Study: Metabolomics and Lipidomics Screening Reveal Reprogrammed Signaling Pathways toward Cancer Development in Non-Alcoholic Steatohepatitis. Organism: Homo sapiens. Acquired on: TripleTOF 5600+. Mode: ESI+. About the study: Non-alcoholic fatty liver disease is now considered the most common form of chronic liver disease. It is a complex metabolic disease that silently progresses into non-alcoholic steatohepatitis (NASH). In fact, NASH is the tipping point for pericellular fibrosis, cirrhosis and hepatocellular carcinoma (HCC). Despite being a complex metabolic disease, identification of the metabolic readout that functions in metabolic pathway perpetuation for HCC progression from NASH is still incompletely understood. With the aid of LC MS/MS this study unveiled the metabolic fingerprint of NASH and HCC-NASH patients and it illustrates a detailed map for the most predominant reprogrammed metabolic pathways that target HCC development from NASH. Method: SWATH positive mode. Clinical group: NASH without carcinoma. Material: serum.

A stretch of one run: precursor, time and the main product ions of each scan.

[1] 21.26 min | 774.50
Large [over 15%]: 184.0741,758.5710,759.5761,760.5840,761.5876. Small [up to 15%]: 185.0782,737.4553,738.4559,739.4544,756.5613,757.5638,762.5966,764.5415,766.5646,768.5684,769.5668,770.5815,772.5815.

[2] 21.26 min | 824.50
Large [over 15%]: 184.0741,804.5522,806.5704,807.5744,808.5832,809.5911,810.6016,811.6319,812.6240,820.5307,821.5307,822.5369. Small [up to 15%]: 761.4523,800.5638,805.5562,813.6160,816.5740,818.5664.

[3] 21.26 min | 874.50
Large [over 15%]: 599.5099,603.5345,627.5345,796.5241,797.5269,820.5251,821.5305,850.5693,854.4970,855.5278,856.5167,858.5723,859.5395,860.5295,861.5273,867.5464,868.6051,872.4818.

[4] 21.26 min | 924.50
Large [over 15%]: 627.5295,628.5335,796.5134,798.5464,901.5270,904.5932,905.4761,905.5822,906.5176,908.5841,909.5571,910.5476,912.6122,918.6564,920.4896. Small [up to 15%]: 629.5528,900.9965,913.6024.

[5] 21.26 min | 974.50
Large [over 15%]: 475.3494,487.4066,489.3510,491.3694,503.3091,505.3392,507.3509,509.3774,513.3663,525.3607,533.3724,951.5630,956.6346,961.4462,963.4928,965.6722,966.6620,967.6323.

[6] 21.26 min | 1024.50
Large [over 15%]: 527.3013,529.3195,531.3421,532.3379,541.2800,547.3470,548.3479,557.3845,569.2966,585.3113,796.5176,798.5405,1001.5417,1009.6699,1011.7172,1013.6756,1016.5725,1019.6767.

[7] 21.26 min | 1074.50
Large [over 15%]: 587.4573,593.3691,604.4935,619.4874,633.4511,796.5137,820.5096,821.5067,1055.6621,1058.6530,1058.7577,1059.7272,1062.7194,1063.7146,1065.6271,1065.6927,1067.6345,1071.4297.

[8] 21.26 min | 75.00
Large [over 15%]: 53.0026,59.0498. Small [up to 15%]: 51.0225,53.0395,56.0542,58.0283,58.8712,60.0485,60.0801,61.0316,65.0396,68.0499,69.0454,70.0663,72.0460,72.0809.

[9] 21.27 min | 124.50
Large [over 15%]: 58.0656,59.0496,65.0389,72.0836,73.0658,77.0390,91.0536,108.0818,114.0919,118.0860,121.0269,122.0962. Small [up to 15%]: 59.0734,79.0539,93.0572,106.0642,109.0086,119.0855.

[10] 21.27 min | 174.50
Large [over 15%]: 149.0218,157.0867,158.1531. Small [up to 15%]: 57.0690,73.0645,79.0519,88.0188,102.0881,105.0677,109.0635,115.0553,135.0426,135.0988,150.0286,152.1429,159.1559,163.1215,170.0931.

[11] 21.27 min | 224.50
Large [over 15%]: 81.0687,93.0689,149.0224,159.0650,177.0556,205.1563,206.1609,209.1534,217.1069,219.1759,220.1826. Small [up to 15%]: 79.0537,91.0530,105.0689,135.0784,150.0262,173.0820,177.1258.

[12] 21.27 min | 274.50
Large [over 15%]: 149.0242. Small [up to 15%]: 57.0699,67.0542,81.0696,95.0856,121.0301,121.1002,133.1016,135.1169,147.1186,150.0276,201.0476,205.0872,245.2255,251.2034,256.3006,263.2383,270.2787.

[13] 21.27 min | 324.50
Large [over 15%]: 95.0854,111.1177,121.1018,133.0991,147.0809,151.0984,185.1217,191.1613,241.1824,253.2188,281.2515,301.1426,304.3008,307.2581,309.2624,311.2654,317.1140,319.2894.

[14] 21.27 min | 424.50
Large [over 15%]: 133.0896,185.0789,239.1489,359.2963,373.3128,377.3218,385.3085,387.3252,401.3095,403.3353,405.3393,409.3116,413.3244,415.3462,417.3502,419.3139,421.3498,422.3539.

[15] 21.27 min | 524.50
Large [over 15%]: 281.0521,327.2035,473.3638,475.3842,476.3872,491.3751,493.3897,501.3937,503.3260,503.4101,505.3298,507.3567,509.3828,510.3849,513.3539,515.3713,517.3889,519.4037.

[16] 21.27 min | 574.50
Large [over 15%]: 279.2346,371.2302,519.4070,545.4936,550.6284,551.3731,553.4172,555.3626,557.3703,559.4751,560.4755,561.4882,562.4882,563.3369,563.4279,570.4625,571.3341,571.4578.

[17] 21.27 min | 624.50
Large [over 15%]: 281.2474,355.0727,601.4655,603.4908,605.4240,607.4415,609.4628,610.1835,611.1870,612.1830,614.4818,615.4494,616.4460,617.4586,618.4653,619.4790,620.4789,621.4751.

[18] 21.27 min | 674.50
Large [over 15%]: 184.0734,647.3581,648.3630,650.4468,651.4383,653.4355,654.4379,655.4271,657.4365,658.5064,659.4247,659.4960,661.4252,663.4398,664.3915,665.4154,666.4349,670.4659.

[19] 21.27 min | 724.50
Large [over 15%]: 184.0726,701.5558,702.5555,703.5552. Small [up to 15%]: 185.0761,309.2771,680.4449,704.5503,705.4142,705.5392,706.5319,707.5383,708.5090,713.4260,716.4734,717.5784,718.5646,722.5300.

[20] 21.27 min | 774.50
Large [over 15%]: 184.0739,758.5688,759.5732,760.5817,761.5876. Small [up to 15%]: 185.0775,737.4524,738.4550,739.4496,756.5547,757.5692,758.2228,762.5912,766.5613,767.5158,768.5739,770.5483,772.5829.

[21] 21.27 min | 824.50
Large [over 15%]: 184.0736,804.5500,806.5682,807.5722,808.5820,809.5873,810.5991,811.6249,812.6218,820.5283,821.5292,822.5353. Small [up to 15%]: 185.0765,761.4500,762.4561,800.5513,805.5490,813.6054.

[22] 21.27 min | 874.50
Large [over 15%]: 599.5018,603.5330,627.5306,796.5298,797.5223,850.6041,851.5812,852.5695,854.5206,855.5229,856.5092,858.5703,859.5422,862.5371,863.5320,865.5236,868.5986,870.5580.

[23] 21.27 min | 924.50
Large [over 15%]: 491.3489,627.5330,628.5331,629.5482,796.5170,798.5438,901.5427,902.4821,904.5705,907.5110,909.5593,910.5518,913.6120,914.6212,917.5208,919.4908,921.6058,922.5155.

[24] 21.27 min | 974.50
Large [over 15%]: 497.3065,503.3168,513.3634,519.3054,533.3489,796.5330,820.5247,950.5962,951.5585,953.5970,954.5731,955.5807,957.6239,963.4361,963.6353,966.5286,971.6302,972.6690.

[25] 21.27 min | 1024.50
Large [over 15%]: 531.3460,547.3312,558.3784,559.4047,568.3401,569.3131,585.2726,796.5331,820.5367,1002.4739,1003.7730,1004.3628,1004.6709,1006.4026,1009.6300,1011.6677,1017.6201,1022.6481.

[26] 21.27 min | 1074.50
Large [over 15%]: 531.3685,603.4684,796.5256,798.5430,1051.5771,1053.6934,1056.7732,1060.6964,1061.3323,1061.6975,1064.8429,1065.5227,1065.6660,1067.6735,1068.6279,1069.5369,1069.7780,1070.5984.

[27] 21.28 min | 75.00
Large [over 15%]: 53.0017,59.0485. Small [up to 15%]: 51.0263,52.0331,53.0386,55.0533,58.8695,60.0494,61.0268,61.0400,65.0380,69.0436,70.0633,72.0477.

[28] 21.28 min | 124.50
Large [over 15%]: 55.0542,58.0650,59.0487,65.0376,72.0808,73.0651,77.0375,91.0526,106.0653,108.0793,118.0852,121.0260,122.0954. Small [up to 15%]: 58.0282,93.0585,107.0752,119.0845,121.0905.

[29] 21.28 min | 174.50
Large [over 15%]: 149.0230,158.1527. Small [up to 15%]: 57.0694,59.0477,73.0645,77.0381,79.0522,91.0533,102.0901,121.0270,135.0426,135.1064,151.1112,158.0971,159.0701,159.1557,161.0977,163.0397.

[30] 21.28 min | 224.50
Large [over 15%]: 81.0710,95.0886,105.0703,121.0313,135.1186,145.1023,147.0796,149.0258,159.0656,163.1500,177.0573,205.1606,206.1632,207.1677,217.1069,219.1762,220.1871,221.1596.

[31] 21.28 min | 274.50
Large [over 15%]: 149.0244. Small [up to 15%]: 57.0705,67.0545,69.0704,81.0700,95.0858,121.0296,121.1022,133.1016,135.1186,150.0266,201.0468,205.0877,245.2281,251.2054,256.3049,263.2417,270.2794.

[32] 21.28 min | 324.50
Large [over 15%]: 91.0554,95.0851,107.0840,133.0973,147.0831,151.0962,185.1177,245.2300,253.2194,279.2373,301.1395,301.2218,304.3039,307.2678,311.2580,316.2939,317.1138,319.2716.

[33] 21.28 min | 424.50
Large [over 15%]: 133.0876,185.0791,239.1487,377.3175,385.3098,387.3247,401.3168,403.3475,405.3303,409.3167,413.3179,415.2902,415.3523,417.3332,417.3734,419.3151,421.3515,422.3543.

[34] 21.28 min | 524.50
Large [over 15%]: 281.0491,327.2003,473.3579,475.3813,476.3793,491.3686,493.3846,501.3916,503.3232,505.3299,505.4203,507.3468,509.3750,510.3807,513.3517,515.3688,517.3850,519.4009.

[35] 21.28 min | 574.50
Large [over 15%]: 279.2300,371.2259,545.4911,550.6242,551.3674,552.3884,553.4012,555.3428,557.3685,559.4681,560.4734,561.4855,562.4882,563.3173,563.4220,565.3380,570.4539,571.4622.

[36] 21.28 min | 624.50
Large [over 15%]: 184.0732,355.0723,601.4792,603.4968,604.4545,605.4323,607.4349,609.4579,610.1863,611.1862,614.4851,615.4437,616.4487,617.4576,618.4612,619.4791,620.4814,621.4758.

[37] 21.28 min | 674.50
Large [over 15%]: 184.0726,647.3545,648.3597,650.4462,651.4377,653.4386,654.4417,655.4356,657.4218,658.5051,662.4333,663.4321,663.4969,664.3948,665.4154,669.3679,670.4621,671.4319.

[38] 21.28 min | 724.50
Large [over 15%]: 184.0732,701.5573,702.5582,703.5609. Small [up to 15%]: 185.0765,309.2801,680.4382,701.4302,704.5510,705.4240,706.5186,708.4809,715.4553,716.5372,717.5930,718.5594,719.5684,720.5552.

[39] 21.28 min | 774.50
Large [over 15%]: 184.0716,758.5638,759.5676,760.5770,761.5829. Small [up to 15%]: 185.0746,737.4484,738.4401,739.4512,756.5505,757.5641,762.5887,763.5717,766.5622,768.5635,770.5705,771.5671,772.5729.

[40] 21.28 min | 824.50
Large [over 15%]: 184.0731,804.5497,806.5674,807.5712,808.5819,809.5864,810.6001,811.6230,812.6302,820.5288,821.5266,822.5359. Small [up to 15%]: 761.4527,800.5413,801.5479,805.5502,813.6232,818.5612.

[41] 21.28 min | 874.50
Large [over 15%]: 599.5019,627.5372,796.5201,820.5242,850.5795,851.5562,854.4775,854.5664,855.5049,856.5047,857.5377,859.5240,860.5350,865.5185,866.5419,869.5870,870.4984,870.5833.

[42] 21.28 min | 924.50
Large [over 15%]: 627.5330,628.5402,629.5445,796.5262,797.5356,900.5350,901.5361,902.4893,904.4913,904.5970,905.5767,908.5549,909.5444,910.5784,911.6159,920.4777,922.0293,922.5165.

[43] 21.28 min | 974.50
Large [over 15%]: 487.3772,503.3237,505.3330,507.3325,509.3858,525.3481,527.3192,531.3520,820.5197,951.6547,958.6747,961.6094,962.6792,963.4707,964.4821,965.5012,970.8117,972.3753.

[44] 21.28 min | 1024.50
Large [over 15%]: 509.3812,513.3552,525.3458,529.3421,547.3368,569.3068,796.5245,820.5152,1003.6732,1004.3655,1007.6384,1008.6353,1009.5259,1016.6977,1017.6309,1019.6632,1021.5762,1022.3506.

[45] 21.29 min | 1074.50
Large [over 15%]: 509.3797,525.3440,531.3370,537.4063,567.2891,573.3496,579.4036,796.5187,797.5540,798.5362,1051.7161,1052.6647,1060.7080,1062.7119,1063.5984,1067.7816,1068.7020,1071.7286.

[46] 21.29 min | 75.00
Large [over 15%]: 59.0500,60.0487,61.0289. Small [up to 15%]: 51.0239,53.0017,53.0388,55.0553,60.0826,65.0398,69.0464,70.0662,72.0450.

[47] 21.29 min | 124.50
Large [over 15%]: 58.0664,59.0502,65.0399,73.0658,77.0386,118.0868,121.0308,122.0952. Small [up to 15%]: 59.0732,72.0813,81.0714,89.0606,91.0549,93.0587,100.0753,106.0675,107.0749,117.0648.

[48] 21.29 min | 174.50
Large [over 15%]: 91.0531,135.1043,149.0242,152.1430,158.0971,158.1555. Small [up to 15%]: 69.0712,73.0656,77.0384,93.0707,102.0921,130.0650,133.0661,143.0774,159.1591,163.0406,163.1287,170.0958.

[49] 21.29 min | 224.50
Large [over 15%]: 69.0705,81.0719,91.0552,93.0692,95.0861,119.0875,135.1176,145.1062,149.0243,159.0664,161.1325,163.1456,203.1451,205.1594,206.1629,217.1088,219.1745,220.1835.

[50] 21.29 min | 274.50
Large [over 15%]: 149.0225,150.0252. Small [up to 15%]: 57.0686,67.0536,81.0688,95.0842,121.0256,123.1146,135.1158,201.0457,205.0849,245.2252,256.2617,256.3003,263.2388,270.2789.

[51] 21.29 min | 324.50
Large [over 15%]: 69.0684,81.0692,95.0855,111.1141,112.8933,133.0970,147.0794,151.0963,185.1156,253.2150,263.2327,291.2301,301.2106,304.2970,307.2372,311.2547,313.2607,319.2656.

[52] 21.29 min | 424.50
Large [over 15%]: 133.0883,185.0815,239.1505,377.3193,385.3132,387.3256,401.3235,403.3419,405.3321,406.3447,407.3365,413.3213,415.2849,415.3482,417.3548,419.3235,421.3420,422.3480.

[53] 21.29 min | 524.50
Large [over 15%]: 327.2037,457.3671,473.3621,475.3862,491.3755,493.3883,501.3907,503.3276,503.4081,505.3338,505.4262,507.3586,509.3825,510.3828,513.3578,515.3712,517.3896,519.4061.

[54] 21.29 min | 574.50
Large [over 15%]: 279.2307,281.2457,371.2268,517.3848,519.4012,535.3963,537.4097,545.4908,550.6264,551.3692,557.3666,559.4698,560.4730,561.4837,562.4857,563.3221,570.4562,571.4489.

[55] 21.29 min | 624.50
Large [over 15%]: 355.0682,601.4714,603.4874,605.4278,607.4342,609.4479,610.1809,611.1802,611.3718,613.4271,614.4763,615.4356,616.4421,617.4542,618.4576,619.4730,620.4763,621.4731.

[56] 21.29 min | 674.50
Large [over 15%]: 184.0735,647.3599,648.3642,650.4553,651.4489,653.4412,654.4464,655.4290,657.4025,658.5071,661.4123,661.5220,663.4478,664.3986,665.4085,667.4199,670.4733,671.4398.

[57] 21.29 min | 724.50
Large [over 15%]: 184.0736,701.5583,702.5582,703.5575. Small [up to 15%]: 185.0765,309.2793,680.4294,704.5551,705.4368,706.5315,707.5349,708.4768,713.4174,717.4736,717.5754,718.5807,719.5631,720.5676.

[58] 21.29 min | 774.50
Large [over 15%]: 184.0720,758.5667,759.5712,760.5792,761.5850. Small [up to 15%]: 185.0753,737.4495,738.4521,739.4589,756.5557,757.5555,762.5893,766.5587,767.5207,768.5732,770.5490,771.5223,772.5757.

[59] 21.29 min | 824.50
Large [over 15%]: 184.0719,804.5479,805.5509,806.5673,807.5703,808.5789,809.5928,810.5942,811.6285,812.6178,820.5240,821.5255,822.5364. Small [up to 15%]: 761.4517,800.5464,801.5476,802.5295,813.6142.

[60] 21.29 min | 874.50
Large [over 15%]: 599.5089,627.5375,796.5219,820.5196,850.5766,851.5793,852.5830,854.4946,855.5421,856.5548,857.5728,858.5833,859.5625,864.5457,865.5219,866.5098,870.5505,871.5585.

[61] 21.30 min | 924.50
Large [over 15%]: 627.5320,628.5334,629.5457,796.5312,798.5289,901.5157,902.5115,904.4926,904.5620,905.5866,907.5427,909.5443,910.5627,911.5591,912.6025,921.5063,922.0220,922.5280.

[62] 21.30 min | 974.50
Large [over 15%]: 503.3112,509.3639,531.3423,547.3235,796.5287,820.5319,951.5673,953.6652,956.7081,958.6067,959.4298,959.6190,960.6066,961.5686,963.4656,966.5408,969.0289,970.4091.

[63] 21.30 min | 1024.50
Large [over 15%]: 531.3625,543.2960,547.3351,563.3106,569.3017,796.5194,797.5405,1002.6222,1003.3347,1007.6505,1008.5174,1009.6517,1010.3823,1010.7654,1011.6462,1011.7300,1016.5389,1019.6632.

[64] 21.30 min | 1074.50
Large [over 15%]: 555.3559,563.3067,601.2606,796.5356,797.5150,1051.6357,1054.8203,1056.4623,1056.6989,1061.6447,1063.6255,1066.7534,1067.6573,1068.6376,1069.6415,1070.3423,1070.7509,1072.8224.

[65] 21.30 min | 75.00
Large [over 15%]: 53.0024,59.0498. Small [up to 15%]: 51.0227,53.0374,56.0484,58.0356,58.8760,60.0491,61.0302,65.0381,69.0457,70.0637,72.0811.

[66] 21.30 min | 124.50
Large [over 15%]: 58.0658,59.0500,65.0391,73.0655,77.0394,118.0879,121.0311. Small [up to 15%]: 59.0730,60.0512,78.0380,91.0551,93.0564,100.0764,106.0668,108.0816,114.0923,119.0888,122.0991.

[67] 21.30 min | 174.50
Large [over 15%]: 135.1054,149.0241,158.1542,159.1573. Small [up to 15%]: 55.0550,73.0660,79.0542,81.0698,93.0689,102.0914,105.0725,117.0628,121.0277,135.0442,150.0267,157.0863,158.1016,170.0958.

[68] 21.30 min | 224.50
Large [over 15%]: 69.0718,91.0556,95.0854,119.0860,147.1190,149.0237,159.0662,177.0544,203.1476,205.1606,206.1649,207.1721,217.1049,219.1774,220.1823,221.1566. Small [up to 15%]: 67.0551,161.1327.

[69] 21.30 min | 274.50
Large [over 15%]: 149.0222. Small [up to 15%]: 57.0689,81.0690,95.0843,121.0264,121.0990,150.0256,201.0467,205.0851,256.2625,256.2967,263.2368,270.2806.

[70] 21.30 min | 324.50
Large [over 15%]: 91.0530,95.0835,109.1000,133.0986,147.0800,151.0964,253.2162,263.2400,281.2513,289.2784,301.1404,301.2152,304.3038,311.2342,312.3172,317.2563,319.2853,321.2259.

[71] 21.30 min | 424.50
Large [over 15%]: 133.0874,239.1499,279.2286,361.3082,377.3129,385.3107,387.3234,389.3372,391.3270,401.3266,403.3500,404.3449,405.3398,415.2842,415.3556,417.3665,419.3156,421.3473.

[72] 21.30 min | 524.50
Large [over 15%]: 281.0505,327.2001,473.3631,475.3787,491.3714,493.3866,501.3896,503.3227,503.4062,505.3321,507.3534,509.3785,510.3821,511.3900,513.3531,515.3691,517.3865,519.3989.

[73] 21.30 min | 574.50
Large [over 15%]: 279.2309,371.2275,537.4093,545.4908,550.6267,551.3744,553.4037,555.3469,557.3675,559.4700,560.4745,561.4866,562.4877,563.4208,564.3429,565.3657,570.4584,571.4541.

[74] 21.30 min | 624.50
Large [over 15%]: 355.0707,601.4807,603.4216,603.4988,605.4291,607.4398,609.4584,610.1840,611.1785,612.1793,614.4827,615.4478,616.4400,617.4581,618.4573,619.4758,620.4876,621.4521.
